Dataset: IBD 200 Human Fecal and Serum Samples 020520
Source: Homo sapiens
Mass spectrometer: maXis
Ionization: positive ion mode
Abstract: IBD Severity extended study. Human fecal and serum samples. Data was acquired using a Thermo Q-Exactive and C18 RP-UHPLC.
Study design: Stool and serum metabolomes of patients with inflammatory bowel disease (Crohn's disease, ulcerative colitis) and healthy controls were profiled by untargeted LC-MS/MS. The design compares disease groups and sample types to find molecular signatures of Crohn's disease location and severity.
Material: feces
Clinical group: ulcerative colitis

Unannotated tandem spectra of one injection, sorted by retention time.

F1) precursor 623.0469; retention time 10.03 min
540.008 999
477.985 363
558.015 355
455.991 229
393.973 160
475.991 130
289.945 106
541.009 92
413.975 88
415.971 84
291.937 74
216.922 66
457.979 63
123.040 61
80.946 59
137.056 54
206.970 53
235.090 49
311.142 47
414.965 47
421.172 46
365.158 45
331.952 45
209.076 44
251.162 44
90.979 44
349.963 43
349.197 40
337.164 40
311.946 37
391.972 37
285.134 36

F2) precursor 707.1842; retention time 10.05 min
158.960 999
226.951 723
195.101 638
200.953 638
216.920 590
179.069 523
123.038 485
137.058 452
237.147 452
251.124 442
197.082 423
293.129 419
249.145 362
336.926 362
177.096 343
231.060 333
451.263 323
164.080 314
209.077 281
242.945 276
703.550 276
367.169 271
705.538 271

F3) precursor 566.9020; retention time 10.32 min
226.950 999
295.151 190
193.082 131
294.940 101
565.260 100
181.084 97
251.126 95
565.213 93
223.092 92
237.109 90
164.077 89
227.958 87
430.919 85
311.147 83
361.082 78
195.060 72
200.952 67
564.323 67
192.925 67
365.151 67
90.977 63
137.056 62
279.123 62
163.069 61
294.856 60
362.925 60
243.938 59
565.352 59
123.039 58
279.154 58
219.106 56
296.994 56
238.112 55
279.201 55
223.056 54
327.145 54

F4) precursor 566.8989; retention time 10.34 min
226.952 999
362.929 173
565.323 167
195.096 130
209.078 120
294.940 120
181.083 105
253.103 94
565.290 90
277.140 84
251.088 80
430.916 79
197.079 77
309.167 69
295.107 67
158.965 66
564.610 64
323.141 63
295.150 63
191.068 60
237.113 60
293.130 60
225.105 58
152.045 57
325.137 57
90.974 56
80.947 56
179.066 55
439.191 55
497.294 53
503.300 53
184.888 52
207.105 52
99.079 51
307.148 51
137.057 50

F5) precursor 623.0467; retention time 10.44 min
540.005 999
558.016 449
477.989 308
475.991 185
226.953 178
415.972 142
455.992 137
158.962 136
123.043 123
323.148 117
216.923 114
251.088 107
353.955 107
413.974 101
209.078 100
541.008 97
237.108 95
289.942 90
200.955 90
619.444 88
90.975 87
393.982 86
433.984 82
218.919 76
559.020 72
620.394 71
125.990 67
311.144 66
295.152 65
283.127 64
267.119 62
494.018 61
83.012 60
331.949 60
265.104 58
478.992 58

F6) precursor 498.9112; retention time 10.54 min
226.952 999
158.963 426
123.042 273
90.976 223
497.235 159
253.107 97
251.126 84
177.088 82
497.316 72
221.118 70
367.168 68
155.067 65
179.102 65
237.107 65
137.057 61
295.150 61
180.081 61
266.151 58
252.867 55
207.098 54
195.095 53
279.160 53
351.179 53
216.920 53
311.148 51
496.264 50
121.061 48
135.005 47
164.078 47
149.058 43
255.123 43
337.174 42
465.238 42
181.082 41
233.081 41
296.998 41

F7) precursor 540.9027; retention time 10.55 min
200.952 999
336.928 212
293.133 171
539.261 159
181.083 142
123.043 120
238.111 114
253.138 105
411.190 91
309.129 90
351.182 88
293.174 86
311.293 84
539.326 82
253.101 81
297.127 81
538.299 81
295.116 81
267.116 76
471.217 76
197.080 71
177.085 71
153.051 66
226.950 65
257.154 65
138.061 64
539.205 64
279.157 61
349.203 60
277.138 59
323.153 59
271.123 58
237.110 57
279.119 57
209.077 56
90.975 56

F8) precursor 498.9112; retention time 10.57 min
226.950 999
158.963 488
123.041 214
253.106 141
497.228 119
237.108 105
209.080 98
309.165 94
497.273 78
251.120 77
90.976 77
184.887 68
362.929 67
293.172 60
295.150 60
197.079 59
279.119 58
311.147 54
137.057 53
369.190 53
267.114 51
223.095 50
367.139 50
193.082 48
235.128 46
107.965 45
135.001 45
195.098 45
165.051 43
425.223 43
496.324 43
389.229 41
309.128 41
225.070 40
293.135 39
497.359 39

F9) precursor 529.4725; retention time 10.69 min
158.965 999
90.977 868
123.042 789
200.954 542
226.948 369
137.055 323
527.450 320
163.071 305
164.077 253
267.120 225
526.292 219
237.109 213
209.075 207
109.065 204
197.076 192
239.131 192
207.137 183
216.917 183
233.145 180
141.090 174

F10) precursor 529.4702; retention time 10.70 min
90.976 999
158.962 812
200.952 670
123.042 498
527.440 392
179.065 388
226.951 277
251.123 255
182.088 230
147.004 205
190.925 194
223.097 194
192.920 171
195.099 171
209.077 171
139.075 167
203.028 167
64.976 165
225.070 156
137.057 144
279.124 140
108.049 138
253.100 133
249.145 131

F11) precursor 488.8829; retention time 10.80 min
226.950 999
216.922 453
158.964 298
218.919 249
90.976 169
487.367 137
209.083 107
487.213 102
195.100 92
184.892 84
249.106 79
487.300 79
137.053 78
271.117 77
193.085 68
486.256 63
80.948 62
132.987 59
357.149 59
162.997 57
183.058 55
421.221 54
401.351 51
421.187 50
423.197 50
227.108 49
277.178 49

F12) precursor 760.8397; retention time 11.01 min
226.951 999
216.922 524
200.949 214
218.921 209
90.976 194
352.898 163
420.894 163
158.963 129
123.041 119
354.894 116
362.924 89
422.874 80
699.594 72
367.168 70
132.987 69
209.080 66
353.197 66
99.003 62
397.178 60
221.050 58
363.184 58
313.122 57
422.967 57
757.567 57
757.391 55
294.930 54
377.165 54

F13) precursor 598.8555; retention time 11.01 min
226.951 999
200.952 400
597.312 324
394.889 299
326.898 228
197.081 150
158.967 129
181.084 129
193.084 122
123.039 105
251.119 101
596.321 91
90.977 88
209.116 83
327.141 83
595.302 83
396.891 80
237.110 78
395.208 78
399.212 78
124.050 77
323.145 77
179.070 76
295.152 75
351.161 72
235.098 68
327.185 64
285.125 63
221.118 59
225.071 58
256.972 57
336.928 57
239.089 56
464.878 53
258.912 53
267.119 53

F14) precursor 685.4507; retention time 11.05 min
226.952 999
216.921 906
158.964 832
123.042 782
218.924 467
221.117 439
237.111 412
193.084 392
179.067 368
683.361 365
137.056 310
293.142 299
90.977 285
367.172 280
296.159 250
683.615 222
200.950 220
209.081 211
195.097 206
205.081 206
310.173 206
235.094 198
383.160 195
201.128 192
296.992 192
223.095 189
413.207 187
211.089 181
381.184 181
347.224 178
340.978 176
124.045 173
197.086 173
251.121 167
125.026 165
265.105 165

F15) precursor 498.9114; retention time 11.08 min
226.951 999
158.964 470
123.041 157
137.057 104
497.268 102
295.153 84
195.099 77
237.115 74
90.977 67
496.266 57
179.065 56
181.081 52
184.889 49
251.082 49
159.964 48
307.148 46
135.040 41
252.871 39
253.107 38
177.087 38
323.139 36
267.121 35
239.089 34
250.116 34
325.157 33
351.178 33
139.071 31
198.085 31
367.207 31
437.244 31
265.107 30
367.141 30

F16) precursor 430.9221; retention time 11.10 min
90.976 999
158.964 652
123.042 159
226.952 87
209.079 71
159.965 70
295.114 69
223.090 60
80.948 50
375.212 46
429.173 43
374.211 43

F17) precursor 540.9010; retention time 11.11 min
200.952 999
123.041 169
295.153 143
181.081 142
226.953 125
216.923 111
283.286 110
282.278 102
237.110 91
539.313 86
179.067 84
158.965 70
209.079 67
197.072 63
193.082 62
279.121 61
223.092 56
191.105 53
256.263 53
80.948 53
309.172 53
139.036 52
205.043 50
121.058 48
174.950 48
201.962 48
219.102 48
229.113 48
335.179 48
349.160 48
135.003 47
254.142 47
293.169 46
355.172 46
221.079 45
252.885 45

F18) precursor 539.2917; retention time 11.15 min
200.952 999
123.040 267
64.978 175
90.976 173
282.276 163
181.083 156
193.081 138
209.078 127
295.146 125
537.269 125
237.111 122
256.264 122
158.964 119
299.306 104
251.124 91
137.051 77
83.063 75
195.097 73
80.952 72
235.136 72
238.115 72
279.154 71
102.090 70
351.195 69
283.282 67
135.075 66
281.291 66
364.186 66
221.079 64
270.882 62
184.889 61
253.100 61
226.952 59
450.244 59
349.164 57
127.037 55

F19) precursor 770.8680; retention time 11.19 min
226.950 999
158.965 217
200.952 208
362.926 207
298.968 170
430.911 120
209.079 111
294.936 93
90.975 91
193.081 76
254.109 74
227.950 72
195.098 67
363.929 63
437.131 62
173.021 61
455.218 61
351.190 60
197.075 59
313.068 57
305.099 54
477.222 54
216.922 53
165.051 52

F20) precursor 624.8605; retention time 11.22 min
622.028 999
623.036 230
226.950 101
540.012 93
475.996 38
200.952 36
558.023 35
393.966 33
216.923 31

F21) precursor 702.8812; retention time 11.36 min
226.951 999
362.926 189
671.382 188
158.963 173
430.911 106
216.921 84
211.090 78
699.629 60
294.935 56
699.575 54
253.103 51
90.976 47
672.383 46
209.075 41
219.104 41
268.927 38
700.630 38
298.977 35
365.162 35
221.120 34
339.141 33
701.342 33
235.137 32
327.143 32
137.055 30

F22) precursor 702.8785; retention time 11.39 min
226.951 999
158.964 195
362.927 165
671.392 130
200.951 104
430.910 91
123.040 80
137.056 62
251.085 57
309.172 57
701.366 57
699.614 57
643.554 53
205.046 52
132.984 47
209.077 46
253.106 45
647.361 44
641.555 44
281.133 41
237.108 41
699.378 41
294.946 40
453.232 40
645.369 40
193.079 40
237.148 40
283.118 39
319.107 39
700.583 39
672.394 38
216.921 38
326.063 37
573.529 37
90.976 36
701.287 36

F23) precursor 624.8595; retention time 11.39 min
622.028 999
540.007 135
226.950 132
623.029 124
477.993 61
158.965 55
216.922 54
123.040 45
558.018 41

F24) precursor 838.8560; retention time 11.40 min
226.949 999
430.915 483
362.926 367
498.894 217
566.887 100
90.978 92
200.956 92
216.923 82
293.139 82
218.919 78
182.086 76
294.938 73
461.231 65
158.959 63
237.107 60
351.216 59
409.218 57
193.078 56
385.190 56
568.821 54
253.110 53
481.244 52

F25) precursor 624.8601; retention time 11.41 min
622.029 999
623.031 175
540.006 123
226.951 102
216.923 49
477.990 40
200.954 36
455.986 33
209.079 30

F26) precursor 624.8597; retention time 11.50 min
622.029 999
623.033 141
226.951 126
540.006 118
216.922 59
558.017 57
477.986 41
393.973 32

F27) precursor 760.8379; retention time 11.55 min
226.951 999
352.893 277
216.922 237
158.964 207
420.883 143
200.951 123
430.905 112
153.050 102
362.931 97
197.078 92
354.890 84
123.043 81
295.149 81
369.188 78
758.663 71
205.046 70
296.145 66
340.985 63
758.614 63
253.105 59
137.055 58
265.100 58
251.127 57
351.011 56
698.639 56
293.142 55
193.083 54
281.136 54
209.075 53
237.112 53
209.113 52
218.920 52
378.943 52

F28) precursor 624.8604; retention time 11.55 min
622.028 999
623.031 180
226.950 108
540.003 78
216.920 57
477.990 41
158.962 37

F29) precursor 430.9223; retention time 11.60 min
90.976 999
158.963 460
226.953 125
429.318 79
97.063 66
296.121 33
123.042 33
235.129 33
162.996 32
283.113 30

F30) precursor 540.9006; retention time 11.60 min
200.951 999
209.076 160
64.976 153
123.042 146
311.291 142
256.265 122
90.977 111
295.152 108
311.147 106
158.963 95
193.085 93
235.128 88
165.052 73
181.086 71
239.091 67
309.166 65
336.941 62
367.178 61
221.103 60
107.966 59
179.068 59
237.102 58
197.075 57
269.141 54
180.109 49
249.110 49
238.110 49
83.061 48
295.110 46
279.158 45
104.992 43
539.292 43

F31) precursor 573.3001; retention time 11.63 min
571.504 999
200.953 230
571.264 175
571.305 118
123.042 109
226.952 104
216.926 103
243.940 78
300.971 67
90.977 65
311.147 64
298.971 63
271.114 60
369.193 59
151.074 55
179.067 53
437.196 53
571.410 53
137.056 52
235.120 52
323.142 51
237.110 50
335.147 49
440.207 46
239.122 46
253.103 45
570.273 45
255.124 44
101.072 44
135.076 44
269.141 44
336.920 44
195.098 43
327.177 42
381.191 42
132.987 42

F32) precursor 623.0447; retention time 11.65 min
226.950 999
540.008 837
216.922 414
158.964 379
477.983 300
90.976 254
200.948 222
558.018 203
123.041 190
413.971 150
267.124 139
455.987 136
237.114 134
191.031 119
235.095 119
251.124 119
393.973 116
415.975 115
475.998 108
209.077 104
255.119 102
621.465 102
455.229 101
541.001 101
335.140 97
621.347 97
278.115 94
290.935 94
266.940 91
193.081 90
174.955 89
179.070 89
488.215 87
191.072 86
349.157 86
351.961 86

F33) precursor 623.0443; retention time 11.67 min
540.011 999
226.952 452
216.921 419
477.989 413
158.962 279
558.013 217
237.108 211
352.895 199
218.921 196
209.077 168
415.970 155
455.987 152
449.256 149
393.971 143
265.106 139
200.947 138
475.990 136
193.084 134
170.968 104
351.960 101
290.926 100
620.435 95
267.113 94
197.072 92
90.975 91
540.993 89
323.146 86
206.968 85
289.940 83
123.039 81
362.928 80
80.948 77
284.817 77
269.940 72
227.962 70
288.929 70

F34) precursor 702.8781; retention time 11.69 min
226.952 999
158.963 261
90.977 146
123.040 141
362.925 132
200.950 87
430.913 79
294.937 57
137.057 54
671.381 53
641.571 50
223.091 47
251.131 47
190.924 46
227.953 45
311.144 43
218.920 37
209.079 32
216.920 31
221.116 31

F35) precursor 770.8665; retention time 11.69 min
226.952 999
362.927 491
430.918 252
200.952 236
158.963 219
227.957 159
294.934 105
181.083 97
767.709 87
768.718 86
351.177 79
195.096 72
251.126 72
767.665 67
83.059 62
223.094 62
398.190 59
132.988 57
353.154 57
233.038 56
429.259 55
447.235 55
457.199 55
293.145 54
336.938 52
431.916 52

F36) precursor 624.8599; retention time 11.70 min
622.029 999
623.031 182
226.950 112
216.923 90
540.017 73
477.997 43
558.016 41
475.988 38
200.951 32
90.976 31

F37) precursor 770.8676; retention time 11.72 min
226.950 999
362.925 320
430.912 166
294.936 117
237.109 98
767.722 93
200.957 92
123.039 91
216.923 86
311.143 84
295.151 82
498.902 75
253.137 62
271.116 56
218.922 53
221.117 53
351.175 53
279.168 50
441.213 50
90.976 47
712.612 45
367.173 43
419.313 42
280.116 41
266.145 40
297.109 40
446.898 39

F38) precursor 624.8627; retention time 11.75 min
622.029 999
623.030 162
540.008 107
226.951 106
216.921 64
477.989 40
558.019 40
158.963 39
541.010 38
200.951 36

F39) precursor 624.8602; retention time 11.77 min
622.030 999
623.032 168
540.006 133
226.952 91
200.951 54
216.921 53
158.965 39
218.921 34

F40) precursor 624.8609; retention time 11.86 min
622.030 999
623.032 209
540.004 131
226.951 91
158.965 81
216.922 62
123.040 51
477.992 44
541.009 42
558.015 38
90.977 32
197.077 32
200.949 31
